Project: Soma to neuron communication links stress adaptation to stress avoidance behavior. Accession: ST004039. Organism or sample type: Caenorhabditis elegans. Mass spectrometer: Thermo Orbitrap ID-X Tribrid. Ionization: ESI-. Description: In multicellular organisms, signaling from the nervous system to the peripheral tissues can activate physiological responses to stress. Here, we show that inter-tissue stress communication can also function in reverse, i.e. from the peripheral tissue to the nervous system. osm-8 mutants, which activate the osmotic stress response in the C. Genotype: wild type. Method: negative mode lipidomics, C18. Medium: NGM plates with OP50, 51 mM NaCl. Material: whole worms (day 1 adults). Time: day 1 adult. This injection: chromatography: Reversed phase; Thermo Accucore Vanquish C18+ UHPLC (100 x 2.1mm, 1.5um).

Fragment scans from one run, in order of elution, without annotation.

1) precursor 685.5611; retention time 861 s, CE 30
peak_mz    rel_int
310.203    452
267.234    999
224.959    474
188.978    464
159.916    522

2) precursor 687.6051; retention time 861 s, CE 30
peak_mz    rel_int
388.808    328
267.233    631
239.202    999
180.288    351
118.257    322
105.418    377
76.738     386

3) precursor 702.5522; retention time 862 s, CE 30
peak_mz    rel_int
439.282    833
391.686    887
324.069    999
146.086    936
95.868     892

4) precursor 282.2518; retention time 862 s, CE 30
peak_mz    rel_int
282.253    999
209.235    97
183.120    103
75.920     91

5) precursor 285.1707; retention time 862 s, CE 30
peak_mz    rel_int
285.174    446
146.107    242
87.009     308
59.014     999

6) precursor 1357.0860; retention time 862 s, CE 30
peak_mz    rel_int
716.521    428
435.728    211
278.053    185
269.248    328
267.232    999
213.126    189
179.823    194
168.940    187

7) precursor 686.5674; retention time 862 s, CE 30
peak_mz    rel_int
267.233    999
239.204    298
104.914    219

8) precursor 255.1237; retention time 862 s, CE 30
peak_mz    rel_int
255.122    999
170.173    463

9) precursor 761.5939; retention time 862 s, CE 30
peak_mz    rel_int
725.849    48
705.888    48
267.234    94
169.048    56
168.043    269
122.034    43
121.029    999

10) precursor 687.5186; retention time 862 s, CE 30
peak_mz    rel_int
571.357    620
444.765    636
331.296    627
267.234    999
253.217    699

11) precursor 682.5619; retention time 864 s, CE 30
peak_mz    rel_int
616.660    917
227.008    999
197.090    812
186.857    888
116.135    964

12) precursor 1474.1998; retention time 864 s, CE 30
peak_mz    rel_int
1387.110   976
1125.783   829
1036.502   999
673.508    790

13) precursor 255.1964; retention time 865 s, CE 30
peak_mz    rel_int
255.260    16
255.233    999
255.197    114
255.163    9

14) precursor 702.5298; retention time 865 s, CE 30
peak_mz    rel_int
226.233    565
162.051    491
140.012    999

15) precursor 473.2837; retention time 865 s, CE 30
peak_mz    rel_int
473.281    999
171.179    75
87.009     109
59.014     226

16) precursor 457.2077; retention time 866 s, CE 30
peak_mz    rel_int
268.366    306
140.704    309
126.747    259
74.431     296
69.337     292
61.045     317
59.014     999

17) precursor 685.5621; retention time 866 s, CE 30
peak_mz    rel_int
239.202    999
149.370    80

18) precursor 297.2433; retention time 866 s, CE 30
peak_mz    rel_int
297.244    999
139.903    37

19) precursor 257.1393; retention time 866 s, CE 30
peak_mz    rel_int
257.141    999
153.092    358
151.114    284
97.066     319
94.903     225
87.009     343
57.035     388

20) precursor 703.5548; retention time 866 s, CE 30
peak_mz    rel_int
703.564    274
269.249    999
255.234    525
241.218    569
156.175    150
78.960     162

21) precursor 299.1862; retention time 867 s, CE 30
peak_mz    rel_int
299.189    999
200.165    293
87.009     351
76.095     265
74.974     257
59.014     811

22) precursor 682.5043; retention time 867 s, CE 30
peak_mz    rel_int
437.165    999
287.950    972
222.194    994
115.863    939

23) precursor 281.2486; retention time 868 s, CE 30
peak_mz    rel_int
281.249    999
237.186    8

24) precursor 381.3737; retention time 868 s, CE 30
peak_mz    rel_int
381.377    999
260.757    160
208.031    184
140.944    184
74.892     156

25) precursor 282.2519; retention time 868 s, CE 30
peak_mz    rel_int
282.252    999
173.210    77
90.909     68
83.051     81

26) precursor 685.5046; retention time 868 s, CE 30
peak_mz    rel_int
602.202    135
364.032    120
239.202    999
221.989    116
196.840    90
99.084     106
79.869     130

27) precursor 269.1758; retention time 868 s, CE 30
peak_mz    rel_int
269.177    999
72.993     793

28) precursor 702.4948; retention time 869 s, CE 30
peak_mz    rel_int
140.012    999
113.620    716

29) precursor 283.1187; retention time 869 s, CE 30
peak_mz    rel_int
283.120    945
83.050     999

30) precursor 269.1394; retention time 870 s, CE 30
peak_mz    rel_int
260.818    999

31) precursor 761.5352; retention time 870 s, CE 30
peak_mz    rel_int
569.374    141
438.198    141
303.231    227
301.216    294
121.030    999

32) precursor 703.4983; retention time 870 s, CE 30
peak_mz    rel_int
452.277    43
283.265    178
269.249    999
255.233    611
241.217    504
140.012    71

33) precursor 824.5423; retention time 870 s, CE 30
peak_mz    rel_int
742.543    247
480.314    41
283.265    331
280.238    46
279.233    999

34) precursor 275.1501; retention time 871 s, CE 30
peak_mz    rel_int
275.152    985
219.923    320
196.127    336
181.063    339
177.899    348
59.014     999
57.035     339

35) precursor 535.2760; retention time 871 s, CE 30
peak_mz    rel_int
404.811    442
221.441    400
156.456    402
136.483    467
103.599    395
99.641     468
98.382     398
97.736     352
97.508     358
81.604     418
78.471     458
59.014     999
57.035     418

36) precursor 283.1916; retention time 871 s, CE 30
peak_mz    rel_int
283.194    999
57.034     515

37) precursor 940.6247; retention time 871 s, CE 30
peak_mz    rel_int
752.789    218
564.737    179
416.456    186
141.017    999

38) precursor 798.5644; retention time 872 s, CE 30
peak_mz    rel_int
798.565    532
685.520    79
534.318    102
404.266    63
403.261    949
373.023    58
281.248    999
267.269    76
127.115    51

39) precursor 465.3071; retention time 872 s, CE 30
peak_mz    rel_int
405.286    262
122.834    150
59.014     999

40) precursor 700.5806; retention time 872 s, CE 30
peak_mz    rel_int
241.217    999
115.093    106

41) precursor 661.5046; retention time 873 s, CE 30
peak_mz    rel_int
495.181    899
175.879    999
126.160    783
93.206     946
82.683     806

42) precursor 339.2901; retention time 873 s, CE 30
peak_mz    rel_int
339.291    999
316.164    69

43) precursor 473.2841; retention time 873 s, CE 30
peak_mz    rel_int
473.283    999
311.830    48
311.744    46
247.723    49
102.993    44
59.014     264

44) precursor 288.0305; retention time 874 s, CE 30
peak_mz    rel_int
227.973    172
203.973    112
185.963    45
59.014     999

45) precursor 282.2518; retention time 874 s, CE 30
peak_mz    rel_int
282.252    999
229.858    73
189.081    61
154.942    66
141.080    60

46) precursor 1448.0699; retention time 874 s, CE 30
peak_mz    rel_int
985.150    73
742.542    340
704.527    245
645.653    72
615.041    76
283.264    450
279.233    999
269.249    502
255.233    248
241.218    277

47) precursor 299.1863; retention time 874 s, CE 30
peak_mz    rel_int
299.190    999
87.009     947
59.014     954

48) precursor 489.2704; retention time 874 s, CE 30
peak_mz    rel_int
489.276    422
157.013    347
87.009     491
59.014     999

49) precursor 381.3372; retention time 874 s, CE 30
peak_mz    rel_int
291.957    920
255.292    999
201.040    908
161.819    956
103.094    968
54.970     893

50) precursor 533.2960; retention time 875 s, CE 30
peak_mz    rel_int
499.131    368
376.077    380
99.045     955
59.014     999
57.035     487
56.921     356

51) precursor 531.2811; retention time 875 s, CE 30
peak_mz    rel_int
490.845    398
66.808     393
62.795     480
59.014     999
58.428     410

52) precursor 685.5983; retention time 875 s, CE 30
peak_mz    rel_int
283.642    859
239.202    999
201.211    837
112.129    736

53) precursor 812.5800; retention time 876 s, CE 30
peak_mz    rel_int
812.583    40
730.539    226
466.294    42
282.253    50
281.249    999
269.248    343

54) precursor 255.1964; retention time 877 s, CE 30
peak_mz    rel_int
255.197    999
178.026    48

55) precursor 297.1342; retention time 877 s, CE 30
peak_mz    rel_int
59.014     999

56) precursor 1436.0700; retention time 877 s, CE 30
peak_mz    rel_int
730.541    432
704.526    328
443.342    136
281.249    999
269.249    996
255.232    331
241.218    272

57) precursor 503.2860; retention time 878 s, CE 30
peak_mz    rel_int
360.293    353
184.796    301
179.167    292
87.009     377
66.931     290
59.014     999

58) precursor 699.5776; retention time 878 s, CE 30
peak_mz    rel_int
599.610    627
585.604    603
349.012    586
241.217    999
225.812    679
200.876    623
153.056    576
86.093     657

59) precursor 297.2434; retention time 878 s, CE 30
peak_mz    rel_int
297.281    193
297.244    999
297.206    59
297.175    44

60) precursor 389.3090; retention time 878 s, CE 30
peak_mz    rel_int
87.009     56
59.014     999

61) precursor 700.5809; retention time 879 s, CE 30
peak_mz    rel_int
459.046    327
445.087    315
255.233    323
241.218    999

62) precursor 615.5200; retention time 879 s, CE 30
peak_mz    rel_int
162.739    789
129.565    999
92.137     920

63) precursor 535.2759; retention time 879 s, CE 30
peak_mz    rel_int
337.121    940
113.061    999
76.080     915
59.014     930

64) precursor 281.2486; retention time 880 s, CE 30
peak_mz    rel_int
281.249    999
237.186    6

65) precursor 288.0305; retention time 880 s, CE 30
peak_mz    rel_int
228.982    43
227.973    148
203.973    115
59.014     999

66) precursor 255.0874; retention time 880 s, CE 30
peak_mz    rel_int
255.269    12
255.259    14
255.233    999
255.197    109
255.162    11
255.124    9

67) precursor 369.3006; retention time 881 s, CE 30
peak_mz    rel_int
369.295    999
356.374    244
77.025     239
66.959     220
59.014     669
50.003     232

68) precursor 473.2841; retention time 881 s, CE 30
peak_mz    rel_int
473.283    999
463.136    63
179.951    59
87.009     84
59.014     320

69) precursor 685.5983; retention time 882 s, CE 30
peak_mz    rel_int
325.583    962
248.740    958
246.407    889
134.877    869
93.300     999
82.134     887

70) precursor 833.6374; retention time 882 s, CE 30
peak_mz    rel_int
760.598    110
759.588    999
304.237    72
303.234    87
296.268    521
295.264    664
284.268    297
283.264    446
281.249    64
268.236    164
267.232    276
256.236    267
255.233    565
168.043    334

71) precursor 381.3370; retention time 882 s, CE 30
peak_mz    rel_int
363.922    999

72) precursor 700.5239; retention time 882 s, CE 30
peak_mz    rel_int
659.733    627
456.551    525
302.024    699
267.233    999
241.216    561
195.154    542
116.061    563
83.060     580

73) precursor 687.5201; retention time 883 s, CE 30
peak_mz    rel_int
371.979    240
267.234    999
250.179    261
146.739    241

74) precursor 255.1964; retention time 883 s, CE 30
peak_mz    rel_int
255.197    999
125.161    51

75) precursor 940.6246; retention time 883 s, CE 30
peak_mz    rel_int
281.249    54
141.017    999

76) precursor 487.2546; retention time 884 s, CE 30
peak_mz    rel_int
196.447    423
182.631    415
166.936    419
99.732     393
70.678     388
59.014     999

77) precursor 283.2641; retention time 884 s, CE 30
peak_mz    rel_int
283.264    999
83.050     6

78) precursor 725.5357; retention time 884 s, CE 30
peak_mz    rel_int
279.235    238
278.220    269
277.217    999
89.990     156

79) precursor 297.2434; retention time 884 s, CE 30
peak_mz    rel_int
297.244    999
87.945     42

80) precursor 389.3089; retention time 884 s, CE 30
peak_mz    rel_int
247.160    52
99.045     59
65.961     50
59.014     999

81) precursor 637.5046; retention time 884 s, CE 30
peak_mz    rel_int
238.640    984
118.696    890
105.779    999

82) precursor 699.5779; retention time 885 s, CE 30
peak_mz    rel_int
515.435    957
356.260    823
267.233    999
255.111    836

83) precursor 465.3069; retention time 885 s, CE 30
peak_mz    rel_int
420.995    335
405.291    584
215.941    325
59.014     999

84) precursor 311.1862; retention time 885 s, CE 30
peak_mz    rel_int
223.208    999

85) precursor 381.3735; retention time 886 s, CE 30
peak_mz    rel_int
381.375    999

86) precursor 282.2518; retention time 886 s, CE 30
peak_mz    rel_int
282.252    999
119.092    72
108.997    68
83.050     94
57.035     74

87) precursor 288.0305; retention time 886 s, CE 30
peak_mz    rel_int
227.973    170
203.973    144
185.963    54
59.014     999

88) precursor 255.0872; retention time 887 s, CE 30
peak_mz    rel_int
187.017    999

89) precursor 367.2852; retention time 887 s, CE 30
peak_mz    rel_int
367.286    999
315.755    951
251.270    843
160.144    886
119.069    808
65.905     985

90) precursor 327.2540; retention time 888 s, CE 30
peak_mz    rel_int
327.256    999
128.996    163
59.014     383

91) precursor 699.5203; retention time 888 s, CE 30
peak_mz    rel_int
638.916    659
278.385    626
267.235    999
216.427    607
110.238    693
